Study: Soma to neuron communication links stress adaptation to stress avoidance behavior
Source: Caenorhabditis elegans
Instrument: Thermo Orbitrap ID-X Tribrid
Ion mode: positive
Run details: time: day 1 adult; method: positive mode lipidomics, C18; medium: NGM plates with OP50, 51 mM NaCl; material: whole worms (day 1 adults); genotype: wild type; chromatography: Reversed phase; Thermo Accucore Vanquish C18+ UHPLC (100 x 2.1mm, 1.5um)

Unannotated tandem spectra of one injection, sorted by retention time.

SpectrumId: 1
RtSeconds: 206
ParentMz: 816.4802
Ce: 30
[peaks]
86.097,"4"
184.073,"100"

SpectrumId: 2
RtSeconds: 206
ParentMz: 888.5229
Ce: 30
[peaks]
184.073,"100"
185.077,"4"

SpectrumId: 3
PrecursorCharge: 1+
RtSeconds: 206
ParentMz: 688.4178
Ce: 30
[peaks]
89.059,"4"
133.086,"3"
184.073,"100"
185.077,"6"
688.424,"4"

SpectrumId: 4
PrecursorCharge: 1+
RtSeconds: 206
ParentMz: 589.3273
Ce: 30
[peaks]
100.916,"70"
102.091,"100"
264.981,"69"
440.941,"65"
502.598,"70"

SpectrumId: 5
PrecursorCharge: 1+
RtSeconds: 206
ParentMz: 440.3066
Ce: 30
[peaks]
109.100,"11"
184.073,"9"
294.836,"11"
336.732,"9"
380.286,"31"
423.807,"9"
440.307,"100"

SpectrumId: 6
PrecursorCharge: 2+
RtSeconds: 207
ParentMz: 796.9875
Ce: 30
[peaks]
166.159,"8"
184.073,"100"
202.108,"17"
216.123,"32"
689.929,"7"
690.429,"8"
796.987,"80"
1295.785,"9"
1409.804,"10"
1410.798,"8"

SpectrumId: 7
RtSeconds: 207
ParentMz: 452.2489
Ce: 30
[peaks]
85.028,"51"
89.059,"91"
133.086,"87"
173.016,"40"
184.072,"100"
239.150,"93"

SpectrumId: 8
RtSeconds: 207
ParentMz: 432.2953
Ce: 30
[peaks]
74.097,"34"
87.937,"29"
88.112,"100"
109.101,"35"
111.998,"33"
119.085,"55"

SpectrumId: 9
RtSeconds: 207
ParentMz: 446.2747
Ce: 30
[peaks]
53.707,"27"
56.391,"25"
61.075,"23"
88.112,"100"
122.689,"25"
184.073,"67"

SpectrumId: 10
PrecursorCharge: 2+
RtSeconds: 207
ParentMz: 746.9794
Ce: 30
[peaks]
184.073,"100"
184.170,"8"
185.077,"10"
202.107,"5"
216.123,"13"
367.260,"5"
639.920,"7"
640.421,"6"
746.981,"59"
1309.794,"8"

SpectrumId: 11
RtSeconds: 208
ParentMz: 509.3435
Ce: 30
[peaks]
72.081,"5"
104.107,"30"
184.073,"45"
367.285,"17"
368.288,"100"
369.291,"5"
466.294,"5"
492.346,"5"

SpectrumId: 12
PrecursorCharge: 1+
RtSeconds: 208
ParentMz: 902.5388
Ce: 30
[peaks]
184.073,"100"

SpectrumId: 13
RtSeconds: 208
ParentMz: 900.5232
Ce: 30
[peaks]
184.073,"100"

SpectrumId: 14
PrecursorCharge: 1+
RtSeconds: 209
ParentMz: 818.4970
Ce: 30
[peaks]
86.096,"5"
184.073,"100"
185.077,"4"

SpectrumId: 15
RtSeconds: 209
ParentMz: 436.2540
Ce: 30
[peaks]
64.925,"88"
88.916,"95"
155.882,"93"
191.091,"86"
205.075,"99"
217.045,"100"
346.898,"89"

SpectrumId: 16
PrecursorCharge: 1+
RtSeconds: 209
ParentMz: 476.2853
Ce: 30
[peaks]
59.060,"100"
81.010,"41"
88.112,"47"
88.938,"33"
92.971,"32"
97.064,"50"

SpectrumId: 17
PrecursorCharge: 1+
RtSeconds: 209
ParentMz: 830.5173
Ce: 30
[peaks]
184.073,"100"

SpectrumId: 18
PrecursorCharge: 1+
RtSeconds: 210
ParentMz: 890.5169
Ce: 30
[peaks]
184.073,"100"

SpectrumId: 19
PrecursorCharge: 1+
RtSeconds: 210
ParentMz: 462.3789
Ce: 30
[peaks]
88.112,"100"
99.043,"56"
102.128,"52"
162.181,"55"
207.238,"51"

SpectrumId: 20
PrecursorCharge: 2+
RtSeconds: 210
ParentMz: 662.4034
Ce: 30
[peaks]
184.073,"100"
216.123,"8"
555.348,"3"
662.405,"16"

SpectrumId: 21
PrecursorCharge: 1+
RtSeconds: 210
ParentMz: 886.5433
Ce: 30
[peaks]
184.073,"100"

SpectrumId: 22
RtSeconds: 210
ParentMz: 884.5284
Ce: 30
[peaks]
184.073,"100"

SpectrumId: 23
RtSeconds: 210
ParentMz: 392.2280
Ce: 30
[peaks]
88.112,"91"
97.065,"75"
99.043,"57"
113.060,"91"
123.080,"100"
149.024,"67"
178.997,"51"
184.076,"55"

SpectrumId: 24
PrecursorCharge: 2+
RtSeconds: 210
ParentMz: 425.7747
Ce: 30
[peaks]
92.109,"7"
123.117,"24"
184.133,"19"
202.108,"13"
284.684,"30"
285.185,"9"
384.737,"40"
385.237,"10"
425.774,"100"
561.757,"7"

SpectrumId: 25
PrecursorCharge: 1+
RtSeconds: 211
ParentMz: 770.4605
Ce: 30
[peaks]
86.096,"4"
184.073,"100"
187.205,"3"
462.280,"4"
487.436,"3"
534.058,"3"
587.379,"12"
770.450,"10"

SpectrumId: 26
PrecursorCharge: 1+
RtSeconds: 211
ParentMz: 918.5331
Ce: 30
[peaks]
184.073,"100"

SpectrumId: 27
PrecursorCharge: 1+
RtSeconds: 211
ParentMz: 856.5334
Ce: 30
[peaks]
184.073,"100"
185.077,"3"
856.540,"5"

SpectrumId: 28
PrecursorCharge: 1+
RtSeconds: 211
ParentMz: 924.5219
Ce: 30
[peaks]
184.073,"100"

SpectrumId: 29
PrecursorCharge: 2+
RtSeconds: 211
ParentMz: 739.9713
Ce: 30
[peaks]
184.073,"100"
184.169,"12"
199.386,"6"
246.134,"13"
328.214,"6"
436.983,"6"
527.850,"6"
578.406,"6"
739.979,"35"
748.706,"6"

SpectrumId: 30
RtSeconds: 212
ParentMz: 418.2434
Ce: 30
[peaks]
88.112,"100"
109.101,"80"
346.834,"67"
377.751,"65"

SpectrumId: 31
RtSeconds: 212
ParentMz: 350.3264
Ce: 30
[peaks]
57.070,"42"
68.902,"36"
71.086,"45"
77.099,"33"
85.101,"45"
135.137,"33"
151.097,"100"
184.074,"55"

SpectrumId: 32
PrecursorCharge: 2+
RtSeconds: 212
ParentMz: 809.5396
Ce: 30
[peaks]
184.073,"96"
202.106,"13"
385.269,"17"
517.354,"11"
658.941,"14"
659.449,"15"
809.539,"100"
1151.734,"13"
1434.914,"17"
1435.929,"17"

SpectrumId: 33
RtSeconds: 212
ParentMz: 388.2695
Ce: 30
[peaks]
88.112,"100"
169.086,"37"
283.178,"30"
326.823,"31"
371.226,"29"

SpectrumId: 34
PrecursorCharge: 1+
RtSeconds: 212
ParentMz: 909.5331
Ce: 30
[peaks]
184.073,"100"
727.470,"5"

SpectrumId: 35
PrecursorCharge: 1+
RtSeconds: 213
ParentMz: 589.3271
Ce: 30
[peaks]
115.040,"64"
119.086,"100"
123.116,"93"
184.075,"70"
205.122,"67"
293.768,"57"

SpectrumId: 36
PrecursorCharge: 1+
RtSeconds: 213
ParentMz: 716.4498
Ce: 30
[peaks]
86.097,"3"
89.060,"3"
133.086,"3"
184.073,"100"
716.452,"4"

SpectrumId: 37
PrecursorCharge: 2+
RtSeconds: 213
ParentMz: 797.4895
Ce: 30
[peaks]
166.159,"17"
184.073,"100"
184.170,"42"
202.108,"17"
216.123,"61"
285.183,"16"
360.167,"19"
689.931,"18"
690.431,"18"
797.489,"98"

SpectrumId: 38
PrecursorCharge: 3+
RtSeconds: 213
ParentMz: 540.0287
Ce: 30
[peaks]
202.108,"33"
327.201,"21"
334.727,"40"
335.231,"17"
476.318,"17"
540.029,"100"
585.375,"20"
717.957,"33"
718.456,"22"
868.556,"17"

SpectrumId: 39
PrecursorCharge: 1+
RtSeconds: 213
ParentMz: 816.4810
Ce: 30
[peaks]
184.073,"100"

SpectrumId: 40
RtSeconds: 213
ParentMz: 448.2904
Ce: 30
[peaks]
88.112,"100"
99.044,"46"
200.802,"27"
223.204,"29"
240.818,"26"
259.982,"26"

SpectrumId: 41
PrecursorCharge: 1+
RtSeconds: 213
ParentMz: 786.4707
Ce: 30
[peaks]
184.073,"100"

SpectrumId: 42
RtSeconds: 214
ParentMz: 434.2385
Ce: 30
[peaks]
83.085,"46"
88.112,"100"
113.042,"44"
187.070,"47"

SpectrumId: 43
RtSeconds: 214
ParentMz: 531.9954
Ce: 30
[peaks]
104.107,"4"
119.085,"100"
120.089,"11"
133.065,"13"
473.264,"5"

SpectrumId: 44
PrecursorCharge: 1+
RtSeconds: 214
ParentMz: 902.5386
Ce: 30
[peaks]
184.073,"100"

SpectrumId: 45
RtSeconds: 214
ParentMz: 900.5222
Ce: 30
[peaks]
184.073,"100"
717.469,"6"

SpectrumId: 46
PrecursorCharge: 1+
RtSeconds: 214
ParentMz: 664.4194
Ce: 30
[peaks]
86.096,"3"
184.073,"100"
185.077,"7"

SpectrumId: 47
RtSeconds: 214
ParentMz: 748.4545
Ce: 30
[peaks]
86.096,"3"
184.073,"100"

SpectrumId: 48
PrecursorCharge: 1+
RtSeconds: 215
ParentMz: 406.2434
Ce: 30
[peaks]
50.053,"52"
66.033,"42"
88.112,"56"
123.117,"89"
169.086,"51"
184.074,"100"
229.052,"46"

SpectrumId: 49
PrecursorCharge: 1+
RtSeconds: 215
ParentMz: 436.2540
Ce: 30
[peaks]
54.997,"75"
150.133,"84"
167.836,"91"
259.134,"100"

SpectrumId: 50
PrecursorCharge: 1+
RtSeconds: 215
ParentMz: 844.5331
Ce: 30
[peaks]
184.073,"100"
185.077,"3"

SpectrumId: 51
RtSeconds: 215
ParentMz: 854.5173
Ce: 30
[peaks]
184.073,"100"
185.077,"5"
671.430,"3"

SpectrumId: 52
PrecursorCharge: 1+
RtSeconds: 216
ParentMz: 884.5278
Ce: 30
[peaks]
184.073,"100"

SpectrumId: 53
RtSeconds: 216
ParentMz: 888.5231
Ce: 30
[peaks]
184.073,"100"
185.076,"4"

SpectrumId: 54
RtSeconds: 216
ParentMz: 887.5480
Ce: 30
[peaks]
184.073,"100"
185.076,"9"

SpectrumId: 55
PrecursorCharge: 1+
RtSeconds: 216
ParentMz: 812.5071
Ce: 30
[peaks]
86.096,"4"
184.073,"100"
812.507,"4"

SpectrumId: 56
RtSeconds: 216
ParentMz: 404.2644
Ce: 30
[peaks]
55.938,"82"
55.942,"100"
201.972,"81"
270.243,"83"

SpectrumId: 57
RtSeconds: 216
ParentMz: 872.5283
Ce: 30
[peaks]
125.000,"3"
184.073,"100"
185.077,"4"
872.538,"3"

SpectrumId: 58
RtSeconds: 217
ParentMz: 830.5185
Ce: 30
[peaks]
184.073,"100"
784.473,"3"
830.524,"3"

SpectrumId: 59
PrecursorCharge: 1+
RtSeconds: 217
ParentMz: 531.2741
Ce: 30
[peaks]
59.060,"3"
104.107,"5"
119.085,"100"
123.117,"4"
133.065,"14"
202.108,"4"
473.263,"6"

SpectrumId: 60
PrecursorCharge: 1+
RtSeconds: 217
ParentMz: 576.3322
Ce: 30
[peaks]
102.128,"8"
119.085,"100"
133.064,"15"
263.129,"15"

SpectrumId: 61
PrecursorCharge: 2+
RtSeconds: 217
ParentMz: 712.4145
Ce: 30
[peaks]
184.073,"100"
202.107,"9"
216.123,"37"
285.183,"6"
298.202,"8"
504.807,"5"
605.356,"9"
605.858,"7"
712.416,"31"
1126.616,"7"

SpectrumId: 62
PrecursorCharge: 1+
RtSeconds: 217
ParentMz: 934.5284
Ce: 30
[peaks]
184.073,"100"

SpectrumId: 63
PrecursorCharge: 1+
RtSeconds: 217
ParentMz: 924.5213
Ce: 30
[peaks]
146.982,"3"
184.073,"100"
185.077,"3"
216.123,"4"

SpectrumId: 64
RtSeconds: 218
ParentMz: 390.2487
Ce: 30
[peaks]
53.724,"76"
61.230,"69"
88.112,"100"
115.357,"66"
149.024,"82"
169.400,"75"
184.074,"81"

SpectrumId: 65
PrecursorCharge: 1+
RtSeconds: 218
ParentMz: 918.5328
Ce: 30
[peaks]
184.073,"100"
185.077,"3"

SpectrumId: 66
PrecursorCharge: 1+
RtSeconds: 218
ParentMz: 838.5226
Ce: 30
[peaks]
184.073,"100"
185.077,"3"

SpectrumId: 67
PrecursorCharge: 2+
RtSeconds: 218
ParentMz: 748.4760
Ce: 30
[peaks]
184.073,"100"
565.384,"3"
698.442,"7"

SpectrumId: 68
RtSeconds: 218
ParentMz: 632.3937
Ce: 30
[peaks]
73.948,"13"
102.128,"18"
184.073,"100"
331.309,"15"
491.370,"27"

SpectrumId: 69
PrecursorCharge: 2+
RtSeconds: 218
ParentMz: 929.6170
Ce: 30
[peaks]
166.159,"11"
184.073,"66"
184.170,"13"
202.108,"10"
341.243,"17"
658.944,"10"
759.997,"11"
779.029,"12"
929.618,"100"
1434.920,"10"

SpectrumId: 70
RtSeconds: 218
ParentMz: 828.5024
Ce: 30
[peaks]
184.073,"100"
185.077,"3"

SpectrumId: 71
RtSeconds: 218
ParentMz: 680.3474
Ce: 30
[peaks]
96.871,"6"
184.073,"100"
506.790,"7"
525.179,"23"
581.242,"77"
637.309,"45"

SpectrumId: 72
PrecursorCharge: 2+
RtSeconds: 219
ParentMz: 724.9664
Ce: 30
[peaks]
184.073,"100"
202.107,"15"
216.123,"50"
517.355,"10"
617.906,"14"
618.407,"10"
724.966,"91"
868.556,"10"
1151.724,"13"
1265.761,"15"

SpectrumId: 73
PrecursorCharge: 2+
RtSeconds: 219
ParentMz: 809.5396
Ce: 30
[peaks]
184.073,"15"
184.169,"27"
385.270,"15"
617.906,"12"
658.946,"18"
659.448,"14"
809.539,"100"
1151.734,"12"
1434.911,"15"
1435.910,"12"

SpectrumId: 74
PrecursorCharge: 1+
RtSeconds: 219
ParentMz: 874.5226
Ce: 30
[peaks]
184.073,"100"

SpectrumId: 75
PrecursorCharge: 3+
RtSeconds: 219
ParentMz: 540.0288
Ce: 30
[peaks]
202.107,"38"
334.727,"53"
335.229,"24"
476.318,"28"
476.816,"22"
540.029,"100"
585.374,"30"
717.953,"27"
718.462,"22"
868.552,"22"

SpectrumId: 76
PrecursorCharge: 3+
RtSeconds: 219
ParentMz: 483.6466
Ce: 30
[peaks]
202.107,"53"
216.123,"71"
234.178,"28"
284.185,"32"
284.684,"30"
334.727,"73"
483.645,"100"
485.284,"38"
585.371,"30"
699.407,"33"

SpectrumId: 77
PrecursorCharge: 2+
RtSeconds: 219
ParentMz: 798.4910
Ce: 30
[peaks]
184.073,"100"
798.496,"9"

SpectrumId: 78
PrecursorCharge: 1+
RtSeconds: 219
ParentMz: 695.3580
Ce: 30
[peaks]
86.096,"14"
153.041,"11"
184.073,"100"
209.022,"11"
333.771,"12"
448.783,"11"
512.345,"17"
636.342,"14"

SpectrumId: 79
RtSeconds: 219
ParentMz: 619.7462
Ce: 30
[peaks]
84.081,"4"
102.091,"3"
123.117,"8"
184.073,"100"
202.107,"7"
312.714,"3"
479.334,"4"

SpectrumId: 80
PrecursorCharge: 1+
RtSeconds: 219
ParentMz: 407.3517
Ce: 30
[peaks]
83.085,"34"
109.101,"28"
113.059,"32"
123.116,"36"
125.162,"31"
155.010,"85"
184.072,"33"
319.261,"45"
389.341,"100"

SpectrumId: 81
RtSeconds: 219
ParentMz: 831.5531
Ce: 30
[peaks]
102.091,"3"
123.117,"3"
146.117,"6"
184.073,"100"
184.170,"4"
185.076,"9"
831.551,"11"

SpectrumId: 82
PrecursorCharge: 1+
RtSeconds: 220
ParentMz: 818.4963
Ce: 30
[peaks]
86.096,"4"
184.073,"100"
185.076,"5"

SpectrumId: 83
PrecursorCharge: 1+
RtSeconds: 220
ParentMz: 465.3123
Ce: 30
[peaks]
123.117,"100"
184.132,"32"
202.108,"63"
284.184,"24"
284.684,"33"
285.183,"39"

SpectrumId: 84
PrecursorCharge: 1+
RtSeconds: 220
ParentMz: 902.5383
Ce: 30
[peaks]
184.073,"100"

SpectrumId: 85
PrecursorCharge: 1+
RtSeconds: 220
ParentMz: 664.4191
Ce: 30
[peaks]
86.096,"3"
184.073,"100"
185.076,"9"
186.078,"3"

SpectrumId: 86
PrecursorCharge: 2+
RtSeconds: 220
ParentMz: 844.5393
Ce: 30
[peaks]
166.159,"18"
184.073,"100"
202.107,"16"
216.123,"22"
298.201,"19"
312.714,"10"
341.243,"11"
423.323,"9"
844.543,"57"
1390.878,"9"

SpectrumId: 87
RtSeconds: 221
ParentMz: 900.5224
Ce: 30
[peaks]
184.073,"100"
717.465,"4"

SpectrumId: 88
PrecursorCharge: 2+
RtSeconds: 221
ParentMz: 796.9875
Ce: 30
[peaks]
184.052,"5"
184.073,"100"
185.077,"7"
613.400,"4"
617.900,"3"
779.504,"3"
796.993,"8"

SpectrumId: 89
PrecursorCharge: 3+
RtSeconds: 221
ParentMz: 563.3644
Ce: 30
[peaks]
202.107,"38"
216.123,"39"
284.185,"14"
312.714,"44"
391.743,"15"
454.305,"19"
491.989,"17"
492.325,"15"
541.349,"18"
563.364,"100"

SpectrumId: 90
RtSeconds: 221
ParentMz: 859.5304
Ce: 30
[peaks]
184.073,"100"
185.077,"11"

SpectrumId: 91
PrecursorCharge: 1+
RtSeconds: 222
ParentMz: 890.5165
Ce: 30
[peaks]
184.073,"100"

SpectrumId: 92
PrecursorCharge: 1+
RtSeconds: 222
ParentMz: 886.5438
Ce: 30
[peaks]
184.073,"100"
185.076,"3"

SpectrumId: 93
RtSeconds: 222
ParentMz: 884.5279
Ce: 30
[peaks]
184.073,"100"

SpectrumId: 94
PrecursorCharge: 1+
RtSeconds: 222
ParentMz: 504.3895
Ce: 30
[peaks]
56.027,"42"
59.060,"100"
75.922,"40"
99.044,"59"
109.073,"38"
165.828,"38"
185.043,"48"
381.297,"70"
463.207,"46"

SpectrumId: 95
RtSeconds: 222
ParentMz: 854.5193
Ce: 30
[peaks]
184.073,"100"
185.077,"4"

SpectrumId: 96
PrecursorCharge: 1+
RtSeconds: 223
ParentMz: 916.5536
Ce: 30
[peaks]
184.073,"100"

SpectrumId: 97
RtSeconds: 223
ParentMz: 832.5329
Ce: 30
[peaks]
184.073,"100"
185.076,"3"
832.536,"4"

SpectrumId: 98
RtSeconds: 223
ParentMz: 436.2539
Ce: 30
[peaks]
59.800,"76"
69.335,"83"
88.112,"83"
97.064,"100"
115.424,"73"
166.409,"70"
343.602,"77"

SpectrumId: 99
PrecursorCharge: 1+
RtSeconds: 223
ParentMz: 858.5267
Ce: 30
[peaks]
184.073,"100"
185.077,"3"

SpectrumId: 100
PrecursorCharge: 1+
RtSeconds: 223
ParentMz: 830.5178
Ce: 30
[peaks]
184.073,"100"
